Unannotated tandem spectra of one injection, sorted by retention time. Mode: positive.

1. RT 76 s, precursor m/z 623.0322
623.0317|100.0
558.0143|25.0
540.0035|84.1
477.9853|32.5
475.9898|18.5
455.9827|15.6
415.9656|11.1
413.9698|12.0
393.9628|18.5
331.9423|10.6

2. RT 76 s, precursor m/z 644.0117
644.0151|21.7
602.0222|11.3
343.2101|7.3
341.1984|40.3
340.1862|12.2
339.1827|41.5
328.2224|21.1
327.2171|100.0
326.2071|7.4
325.2044|21.1

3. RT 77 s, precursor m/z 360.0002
357.1879|100.0
197.1114|65.5
184.1030|48.2
172.1024|46.4
159.0902|54.0
147.0895|69.0
145.0760|55.7
133.0731|91.0
121.0711|44.9
107.0542|57.2

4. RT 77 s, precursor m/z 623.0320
623.0319|100.0
558.0142|26.2
540.0032|86.0
477.9845|31.7
475.9872|17.0
455.9809|15.3
415.9660|12.1
413.9689|11.3
393.9620|17.4
331.9422|9.1

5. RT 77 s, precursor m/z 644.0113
644.0139|18.8
602.0276|12.5
343.2100|6.2
342.1997|12.5
341.1981|41.5
340.1857|12.3
339.1819|39.2
328.2207|28.6
327.2175|100.0
325.2025|29.9

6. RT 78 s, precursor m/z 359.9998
357.1928|100.0
338.9056|61.0
171.0973|58.9
159.0927|77.1
147.0910|59.3
145.0752|80.1
143.0584|67.0
133.0729|78.0
125.0662|72.5
121.0715|71.6

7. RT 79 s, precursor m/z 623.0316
623.0312|100.0
558.0143|27.5
541.0071|10.3
540.0032|79.9
477.9848|30.1
475.9895|17.7
455.9815|17.2
415.9654|11.2
413.9698|11.0
393.9627|18.2

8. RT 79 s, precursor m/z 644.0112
644.0112|19.0
602.0239|18.2
345.2284|4.7
342.1981|8.4
341.1991|32.4
340.1848|9.9
339.1830|33.7
328.2206|24.9
327.2183|100.0
325.2015|19.5

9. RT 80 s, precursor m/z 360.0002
358.1965|93.2
357.1948|100.0
197.1104|89.3
183.0959|92.8
145.0739|89.3
143.0602|61.5
135.0890|61.9
133.0735|77.5
121.0706|69.9
119.0546|69.5

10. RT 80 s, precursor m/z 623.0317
623.0317|100.0
558.0151|28.5
540.0040|81.8
477.9854|34.1
475.9893|18.3
455.9826|15.3
415.9652|10.5
413.9699|11.5
393.9623|17.9
331.9439|10.1

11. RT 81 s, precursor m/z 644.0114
644.0115|19.6
602.0283|14.1
343.2115|5.5
342.2007|14.3
341.1994|38.0
340.1894|11.5
339.1837|51.7
328.2199|37.9
327.2178|100.0
325.2004|19.3

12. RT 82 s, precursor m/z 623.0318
623.0312|100.0
558.0145|28.7
540.0039|86.6
477.9850|33.2
475.9884|18.2
455.9826|16.4
415.9651|11.2
413.9704|11.5
393.9633|18.0
331.9429|9.0

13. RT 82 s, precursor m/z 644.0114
644.0131|23.9
602.0178|21.7
343.2115|5.5
342.2013|8.8
341.1985|42.5
340.1846|10.2
339.1805|41.0
328.2195|15.2
327.2180|100.0
325.2031|19.2

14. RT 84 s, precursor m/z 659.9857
359.2105|100.0
357.1934|75.0
355.2149|39.5
355.1786|84.6
353.1992|25.2
343.2088|31.3
341.1978|94.7
339.1831|31.6
327.2165|35.7
325.2009|37.3

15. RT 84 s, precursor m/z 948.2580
645.0161|5.5
644.0128|31.7
622.0246|3.4
345.2294|3.6
329.2259|2.5
328.2205|23.3
327.2178|100.0
325.2017|15.6

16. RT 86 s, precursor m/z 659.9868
361.2217|26.8
359.2100|100.0
358.2003|16.9
357.1930|38.4
355.1775|54.5
345.1929|22.7
342.2025|15.8
341.1987|38.1
339.1833|27.2
327.2161|23.5

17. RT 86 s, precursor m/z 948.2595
645.0074|6.1
644.0107|33.4
345.2298|4.7
329.2255|3.5
328.2214|28.0
327.2181|100.0
326.2067|3.5
325.2033|11.7

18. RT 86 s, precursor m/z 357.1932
357.1920|100.0
355.1790|68.6
183.0909|34.3
171.0915|59.5
147.0869|35.5
145.0731|41.4
133.0726|30.8
131.0568|70.4
119.0546|34.3
111.0505|51.7

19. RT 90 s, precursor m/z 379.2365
379.2372|100.0
377.2189|6.5
340.1823|2.1
339.1848|10.7
159.0953|2.9
135.0890|2.0
133.0729|3.4
107.0544|2.2
105.0374|2.0
91.0199|2.0

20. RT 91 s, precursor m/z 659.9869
361.2257|27.0
359.2106|40.4
357.1933|31.5
355.2133|23.5
355.1775|100.0
342.2046|19.6
341.1980|98.2
340.1886|15.1
339.1828|37.3
327.2173|42.9

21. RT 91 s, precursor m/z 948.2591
645.0076|4.4
644.0123|34.1
329.2264|3.2
328.2222|27.2
327.2182|100.0
326.2059|3.2
325.2026|11.9
226.9315|2.0

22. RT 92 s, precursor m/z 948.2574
645.0143|4.4
644.0112|31.0
345.2329|3.9
329.2272|3.6
328.2224|27.6
327.2176|100.0
326.2011|2.6
325.2041|7.6

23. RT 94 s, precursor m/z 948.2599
645.0040|2.6
644.0120|28.8
622.0284|2.5
345.2347|2.9
329.2296|4.8
328.2229|20.0
327.2179|100.0
325.2038|11.2

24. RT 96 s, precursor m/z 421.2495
421.2493|100.0
419.2323|6.7
362.2284|6.6
361.2274|18.7
359.1866|1.7
259.1026|1.0
183.0956|1.0
145.0722|1.4
109.0695|1.0
101.0257|1.1

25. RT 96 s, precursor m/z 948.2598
645.0166|6.1
644.0128|35.3
622.0278|2.2
345.2274|2.8
328.2227|15.4
327.2186|100.0
325.2021|8.4

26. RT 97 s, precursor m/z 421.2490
421.2504|100.0
419.2330|27.2
362.2282|6.3
361.2252|31.1
361.1527|4.5
359.2115|5.4
359.1741|3.2
225.0629|3.3
134.9845|2.9
124.9603|3.7

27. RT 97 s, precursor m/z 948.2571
645.0173|3.5
644.0106|38.6
345.2298|2.7
329.2351|3.9
328.2232|24.3
327.2175|100.0
326.2103|2.3
325.2033|8.9

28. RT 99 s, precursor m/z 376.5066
374.1961|66.2
347.2102|52.0
339.1825|76.0
161.1068|46.3
161.0750|39.9
148.9850|67.9
147.0898|48.0
130.9720|100.0
107.0529|52.0
91.0201|43.2

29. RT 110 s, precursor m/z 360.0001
357.1922|94.2
159.0906|65.2
147.0908|68.3
145.0746|98.3
143.0576|69.3
137.0695|70.7
133.0723|90.8
119.0544|100.0
107.0536|65.2
93.0362|83.6

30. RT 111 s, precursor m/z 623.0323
623.0318|100.0
558.0151|27.4
540.0040|86.1
477.9844|30.6
475.9904|19.0
455.9821|17.7
415.9665|11.2
413.9699|12.7
393.9626|20.4
331.9424|11.1

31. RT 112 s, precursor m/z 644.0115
644.0115|23.5
622.0330|6.3
602.0243|14.6
342.1987|6.2
341.1982|41.6
340.1848|11.4
339.1826|43.3
328.2234|22.0
327.2179|100.0
325.2008|13.6

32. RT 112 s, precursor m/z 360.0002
357.1916|38.0
320.2446|39.1
185.1099|34.8
183.0921|42.0
177.0658|100.0
159.0910|35.4
147.0901|32.8
145.0748|43.5
135.0889|48.5
131.0574|38.0

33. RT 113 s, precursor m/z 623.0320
623.0319|100.0
558.0153|29.3
540.0039|85.2
477.9857|31.9
475.9886|18.0
455.9820|16.6
415.9650|10.9
413.9702|11.3
393.9615|21.7
331.9420|9.9

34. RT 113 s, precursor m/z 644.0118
644.0097|29.8
602.0232|30.0
342.2015|11.8
341.1998|46.7
340.1823|11.5
339.1824|41.9
328.2253|14.0
327.2177|100.0
326.2090|6.9
325.2033|18.0

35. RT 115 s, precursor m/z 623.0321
623.0325|100.0
558.0163|26.2
541.0076|8.9
540.0038|82.5
477.9846|31.4
475.9886|17.2
455.9824|15.4
415.9654|11.6
413.9689|11.7
393.9622|17.6

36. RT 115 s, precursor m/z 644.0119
644.0062|20.6
602.0172|16.2
343.2130|6.8
342.2035|9.4
341.1966|54.6
340.1859|7.0
339.1818|41.6
328.2229|26.7
327.2175|100.0
325.2020|20.6

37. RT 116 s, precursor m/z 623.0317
623.0319|100.0
558.0150|28.2
541.0064|10.6
540.0034|88.7
477.9846|34.8
475.9886|18.6
455.9818|18.7
415.9646|11.9
413.9699|13.0
393.9628|18.5

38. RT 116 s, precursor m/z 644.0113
644.0123|15.7
602.0208|8.3
343.2130|6.8
342.1974|6.2
341.1995|33.5
340.1890|8.3
339.1810|45.8
328.2196|25.9
327.2178|100.0
325.2008|13.6

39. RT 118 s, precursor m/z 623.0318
623.0320|100.0
558.0151|29.2
540.0035|86.8
477.9846|32.3
475.9885|20.3
455.9828|17.5
415.9657|11.2
413.9705|12.5
393.9635|19.5
331.9428|9.7

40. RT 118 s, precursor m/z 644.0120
644.0103|25.0
602.0227|16.5
343.2124|12.5
342.2001|11.7
341.1977|45.7
340.1873|10.0
339.1829|46.8
328.2212|17.2
327.2173|100.0
325.2033|21.4

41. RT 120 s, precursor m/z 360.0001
357.1945|67.8
185.1106|58.7
159.0942|76.4
147.0905|97.2
145.0734|87.9
125.0684|71.1
121.0704|83.4
119.0554|73.4
107.0545|61.3
93.0355|100.0

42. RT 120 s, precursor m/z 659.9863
361.2250|45.8
359.2089|50.2
357.1912|49.5
355.1793|71.0
353.1958|27.8
342.2012|20.8
341.1978|100.0
339.1846|43.6
327.2175|57.0
325.2005|37.8

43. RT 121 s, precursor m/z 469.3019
469.3007|100.0
452.2853|3.8
451.2883|8.9
343.1829|3.3
304.1962|4.8
303.1954|19.9
285.1836|5.5
255.0739|2.8
178.1003|2.9
152.0799|2.9

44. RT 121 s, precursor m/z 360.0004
358.1925|100.0
357.1929|91.0
185.1119|91.3
159.0916|86.2
147.0908|89.8
145.0740|74.0
125.0661|63.8
121.0713|69.4
107.0535|70.6
105.0375|69.8

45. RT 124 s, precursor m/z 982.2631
645.0143|4.9
644.0118|32.4
363.2313|3.3
362.2283|24.7
361.2254|100.0
359.2086|2.3

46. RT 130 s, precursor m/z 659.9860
361.2257|9.7
360.2139|23.4
359.2102|100.0
357.1956|10.9
355.1776|24.3
353.1972|6.3
341.1980|39.7
339.1806|17.7
327.2193|16.8
325.2061|11.4

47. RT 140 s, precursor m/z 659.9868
361.2239|51.6
360.2103|24.6
359.2085|100.0
357.1923|52.4
355.2139|21.4
355.1765|60.5
343.2137|46.5
341.1980|71.4
339.1833|41.7
327.2166|59.7

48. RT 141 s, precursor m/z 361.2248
361.2248|100.0
359.2093|31.1
159.0906|7.9
147.0890|17.4
145.0745|8.6
133.0724|10.5
121.0705|7.7
119.0562|7.7
107.0533|8.7
105.0382|11.3

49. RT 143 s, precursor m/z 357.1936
357.1927|100.0
355.1772|59.3
185.1092|15.0
183.0918|29.9
159.0916|23.0
147.0890|19.8
135.0535|15.8
121.0697|23.2
105.0374|21.7
95.0527|12.1

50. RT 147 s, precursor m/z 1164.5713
1164.5679|62.8
1163.0635|9.5
1161.8262|7.7
275.0881|6.5
171.0897|18.9
144.0948|10.3
143.0910|100.0
136.0467|14.9
133.0340|6.8
86.0610|16.8

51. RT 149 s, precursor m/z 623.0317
623.0317|100.0
558.0151|28.5
540.0039|86.3
477.9846|33.5
475.9883|19.0
455.9823|15.3
415.9664|11.3
413.9713|12.0
393.9633|18.3
331.9424|9.2

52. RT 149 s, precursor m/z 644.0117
644.0139|27.0
602.0187|8.3
345.1924|10.0
342.2007|8.8
341.1969|35.7
340.1867|18.8
339.1815|33.4
328.2220|22.8
327.2180|100.0
325.2021|26.3

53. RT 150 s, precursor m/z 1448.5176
1448.5183|100.0
1440.0084|5.2
1439.5125|3.5
1438.9956|3.9
1435.5262|2.2
1435.0104|3.1
1434.5106|4.3
1434.0271|4.6
1433.5172|3.5
1355.4695|2.1

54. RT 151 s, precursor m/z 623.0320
623.0322|100.0
558.0151|29.1
540.0034|87.9
477.9847|31.6
475.9884|15.8
455.9813|14.7
415.9658|11.8
413.9697|11.5
393.9620|16.0
331.9416|9.9

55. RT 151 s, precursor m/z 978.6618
978.6683|100.0
941.3007|13.8
644.0129|22.3
361.2238|41.7
355.1780|20.6
159.0660|25.2
144.0504|26.5
143.0899|14.6
130.0363|26.5
120.0512|31.0

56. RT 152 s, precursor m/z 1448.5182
1448.5175|100.0
1440.0195|3.1
1439.5160|4.7
1439.0081|5.3
1435.0139|3.5
1434.5168|4.8
1434.0415|4.6
1433.5012|3.8
1355.4702|2.5
343.2148|5.0

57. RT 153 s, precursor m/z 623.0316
623.0318|100.0
558.0153|23.2
540.0043|75.4
477.9847|28.5
475.9888|17.5
455.9817|15.0
415.9661|10.2
413.9710|10.4
393.9627|16.8
331.9427|9.2

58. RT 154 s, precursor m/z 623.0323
623.0324|100.0
558.0158|24.4
541.0060|9.3
540.0038|77.5
477.9846|27.6
475.9895|17.0
455.9829|15.2
415.9661|9.1
413.9692|9.6
393.9626|15.2

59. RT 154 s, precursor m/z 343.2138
343.2150|100.0
341.1984|52.0
160.0954|11.7
159.0924|13.2
157.0732|12.6
147.0888|12.6
133.0737|20.9
121.0709|13.8
119.0553|21.7
107.0537|11.6

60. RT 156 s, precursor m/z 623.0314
623.0316|100.0
558.0152|25.8
541.0040|7.9
540.0037|80.5
477.9858|30.3
475.9887|16.0
455.9822|14.8
415.9657|10.8
413.9696|11.8
393.9627|19.0

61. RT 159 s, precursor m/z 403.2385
403.2399|100.0
401.2210|12.8
359.2102|17.7
343.2134|43.5
293.1282|4.6
176.1221|5.1
131.0554|5.0
115.9307|8.7
98.9425|5.2
84.9245|8.5

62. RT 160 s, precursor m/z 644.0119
644.0076|20.2
602.0217|12.5
343.2151|12.2
342.2025|9.1
341.2005|30.4
340.1899|10.6
339.1805|28.3
328.2185|29.1
327.2175|100.0
325.2019|21.6

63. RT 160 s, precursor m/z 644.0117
644.0060|29.9
602.0244|11.8
343.2141|28.6
341.2003|37.6
340.1830|22.1
339.1849|35.5
328.2210|15.5
327.2183|100.0
326.2067|13.6
325.2005|22.4

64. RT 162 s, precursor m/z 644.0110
644.0087|22.9
602.0235|23.1
345.2292|23.1
343.2116|16.6
342.1989|14.2
341.1984|53.6
339.1846|36.2
328.2224|18.8
327.2178|100.0
325.2030|25.2

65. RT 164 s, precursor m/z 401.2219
401.2228|100.0
399.2081|6.7
343.2105|5.2
342.2032|6.8
341.1966|29.8
133.9406|5.3
119.0569|6.0
115.9277|6.9
107.0546|6.1
105.0367|4.7

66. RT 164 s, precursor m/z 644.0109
644.0127|24.5
602.0270|15.8
345.2305|12.7
343.2121|12.9
341.1993|42.8
340.1869|14.9
339.1825|37.9
328.2188|36.8
327.2196|100.0
325.2024|27.8

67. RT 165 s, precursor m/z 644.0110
644.0082|14.0
602.0203|10.6
343.2134|20.6
342.2008|16.9
341.1989|48.0
340.1844|8.7
339.1815|41.4
328.2227|15.9
327.2183|100.0
325.1992|17.2

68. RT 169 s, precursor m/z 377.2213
377.2198|100.0
375.2071|23.9
359.2068|9.4
159.0926|8.5
147.0910|7.8
133.0737|7.7
119.0558|7.2
109.0708|7.4
107.0541|11.6
105.0402|7.4

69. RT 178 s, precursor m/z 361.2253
361.2249|100.0
359.2089|52.1
171.0943|5.6
159.0923|7.6
147.0899|5.8
133.0726|8.2
121.0705|5.8
119.0557|5.8
107.0526|6.0
105.0377|6.6

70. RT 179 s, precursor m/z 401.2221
401.2217|100.0
343.2086|9.3
342.2006|10.2
341.1981|52.4
143.0594|4.8
121.0701|4.4
119.0555|5.7
115.9282|5.4
107.0526|6.9
105.0383|8.3

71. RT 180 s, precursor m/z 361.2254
361.2253|100.0
359.2091|66.7
159.0921|4.6
145.0742|5.0
133.0741|5.4
131.0570|4.1
121.0718|3.5
119.0557|6.0
107.0543|4.4
105.0384|3.9

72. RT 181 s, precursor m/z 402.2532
402.2545|100.0
365.2029|1.5
343.2136|3.2
342.2065|1.5
341.1980|3.4
133.9424|1.3
133.0683|1.1
121.0693|1.1
119.0555|1.5
115.9297|2.1

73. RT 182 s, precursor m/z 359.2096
359.2094|100.0
357.1914|2.5
189.0826|2.5
159.0926|2.2
147.0904|2.4
145.0756|2.5
133.0727|2.5
107.0538|3.0
105.0383|3.2
93.0356|2.2

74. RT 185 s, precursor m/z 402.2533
402.2528|100.0
361.2243|1.7
360.2112|1.7
359.2088|4.5
343.2102|2.1
342.1999|1.6
341.1998|6.7
119.0537|1.0
115.9317|1.0
95.0521|1.0

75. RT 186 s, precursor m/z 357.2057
355.1770|100.0
349.2090|43.0
348.2050|24.1
340.2029|46.7
197.0794|59.5
189.0815|40.1
133.0723|23.2
121.0718|31.2
119.0546|34.6
107.0543|40.2

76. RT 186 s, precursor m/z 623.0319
623.0314|100.0
558.0159|27.3
540.0034|86.3
477.9851|32.0
475.9893|17.2
455.9825|16.8
415.9656|11.3
413.9695|12.6
393.9622|16.9
331.9431|9.8

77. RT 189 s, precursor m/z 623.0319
623.0318|100.0
558.0142|27.8
541.0071|10.4
540.0037|82.8
477.9849|33.0
475.9883|19.0
455.9820|18.6
415.9663|11.4
413.9696|11.0
393.9622|17.8

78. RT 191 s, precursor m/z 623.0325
623.0317|100.0
558.0143|27.7
540.0035|80.9
477.9847|30.0
475.9883|15.7
455.9812|15.0
415.9665|11.8
413.9694|11.1
393.9614|14.9
331.9433|9.1

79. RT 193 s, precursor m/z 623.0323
623.0319|100.0
558.0161|23.8
541.0073|8.9
540.0042|76.0
477.9850|29.4
475.9895|18.0
455.9817|14.6
415.9648|8.8
413.9697|9.0
393.9633|14.9

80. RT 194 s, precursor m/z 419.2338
419.2331|100.0
417.2198|1.9
401.2203|0.8
377.2196|1.3
363.2435|1.2
361.2212|2.7
360.2130|5.9
359.2096|29.7
315.2162|3.7
121.0702|0.7

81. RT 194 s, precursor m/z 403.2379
403.2377|100.0
401.2216|6.3
359.1811|1.9
344.2162|7.4
343.2140|36.8
341.1980|4.6
147.0904|1.4
119.0554|1.7
110.0286|1.7
105.0376|1.5

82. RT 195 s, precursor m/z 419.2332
419.2336|100.0
417.2193|18.4
363.2390|10.7
361.2265|10.3
360.2149|8.1
359.2085|32.4
357.1906|5.7
315.2179|4.8
157.0753|3.6
131.0581|4.9

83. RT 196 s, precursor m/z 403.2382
403.2414|50.8
401.2216|86.4
344.2159|3.9
343.2118|21.2
342.2019|19.6
341.1979|100.0
159.0903|4.6
153.0657|3.5
147.0888|4.1
105.0377|4.3

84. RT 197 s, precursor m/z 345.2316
345.2274|52.7
343.2134|100.0
161.1076|25.0
159.0910|32.1
147.0888|28.5
145.0740|31.5
135.0884|21.9
133.0727|55.4
121.0702|28.1
107.0532|36.8

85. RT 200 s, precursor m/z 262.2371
262.2372|100.0
161.1067|34.2
133.0720|21.4
121.0708|11.6
119.0558|29.2
109.0688|19.0
107.0528|27.3
105.0381|22.8
93.0360|15.7
91.0204|16.3

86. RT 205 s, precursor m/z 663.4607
622.0316|12.4
362.2286|14.7
361.2253|88.4
359.2078|14.0
345.2284|22.2
344.2169|22.3
343.2142|100.0
341.1975|12.1
327.2170|18.0
325.2014|5.2

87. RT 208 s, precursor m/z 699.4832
401.2268|3.6
375.2407|2.3
375.2046|2.7
363.2349|2.7
362.2296|22.3
361.2246|100.0
360.2119|10.9
359.2089|33.6
358.2157|3.2
343.2089|2.7

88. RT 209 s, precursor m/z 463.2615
463.2622|100.0
461.2511|6.5
423.2025|8.9
404.2412|17.0
403.2380|76.3
401.2203|8.1
385.2249|4.8
377.1922|4.9
344.2184|4.6
343.2141|25.3

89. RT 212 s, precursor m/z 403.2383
403.2384|100.0
401.2213|28.2
385.2269|5.9
344.2159|5.3
343.2132|29.5
342.2029|3.2
341.1979|14.2
147.0899|3.2
133.0726|4.6
93.0354|3.2

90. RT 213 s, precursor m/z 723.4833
405.1868|6.9
404.2426|35.4
403.2372|100.0
402.2508|48.4
401.2214|75.9
361.2228|10.4
359.2134|5.1
344.2177|12.1
343.2135|56.4
341.1974|21.2

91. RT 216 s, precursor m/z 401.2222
401.2215|100.0
399.2053|4.2
344.2180|5.5
343.2133|38.0
342.2022|8.0
341.1980|38.9
159.0901|3.1
145.0738|3.6
133.0736|3.4
107.0529|4.0

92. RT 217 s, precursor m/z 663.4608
345.2248|4.9
344.2173|23.6
343.2136|100.0
342.2019|2.6
341.1979|11.1

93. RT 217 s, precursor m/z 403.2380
403.2376|100.0
401.2225|40.1
385.2271|3.0
377.1913|2.4
359.1807|3.2
344.2179|6.6
343.2134|36.1
342.2005|4.3
341.1971|19.7
147.0909|2.3

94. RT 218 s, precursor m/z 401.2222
401.2218|100.0
344.2188|2.5
343.2123|20.4
342.2010|7.5
341.1978|43.0
159.0915|1.7
147.0907|2.4
133.0732|1.9
119.0557|1.7
107.0544|1.9

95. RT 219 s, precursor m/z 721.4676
404.2413|4.3
403.2366|19.3
402.2259|31.2
401.2222|100.0
345.2245|2.1
344.2164|8.9
343.2133|45.7
342.2024|2.9
341.1982|10.3

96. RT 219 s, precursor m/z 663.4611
361.2262|7.7
345.2262|9.5
344.2175|26.9
343.2133|100.0
342.2029|3.6
341.1975|10.2

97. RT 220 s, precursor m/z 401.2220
401.2216|100.0
399.2057|3.0
385.2247|2.1
344.2187|2.2
343.2139|15.6
342.2008|9.4
341.1976|46.6
145.0748|2.0
119.0555|2.1
105.0388|2.0

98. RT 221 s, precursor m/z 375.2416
375.2413|100.0
373.2241|13.0
373.1898|19.2
333.1921|24.2
159.0909|13.4
147.0880|8.7
145.0740|10.9
143.0580|8.3
119.0564|10.2
105.0378|8.7

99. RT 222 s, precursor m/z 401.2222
401.2219|100.0
399.2036|3.1
344.2187|3.0
343.2125|19.5
342.2007|7.7
341.1976|45.8
159.0913|2.4
147.0900|2.4
119.0552|2.3
107.0543|2.4

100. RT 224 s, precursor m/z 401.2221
401.2220|88.9
344.2175|7.2
343.2129|43.8
342.2026|19.7
341.1981|100.0
159.0921|4.4
147.0902|4.6
145.0741|4.0
133.0731|5.0
107.0539|4.4

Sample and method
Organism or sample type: Sarcophyton glaucum
Mass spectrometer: maXis
Preparation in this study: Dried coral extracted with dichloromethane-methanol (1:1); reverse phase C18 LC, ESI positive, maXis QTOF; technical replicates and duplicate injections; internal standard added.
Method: C18 reverse phase, ESI positive, maXis
Setting: Pinchers
Latitude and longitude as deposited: 7.34 N, 134.43 E
Material: soft coral crude extract
Extract: dichloromethane-methanol (1:1)
Strain: S. glaucum clade D
Data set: Sarcophyton coral samples from Palau
Tags: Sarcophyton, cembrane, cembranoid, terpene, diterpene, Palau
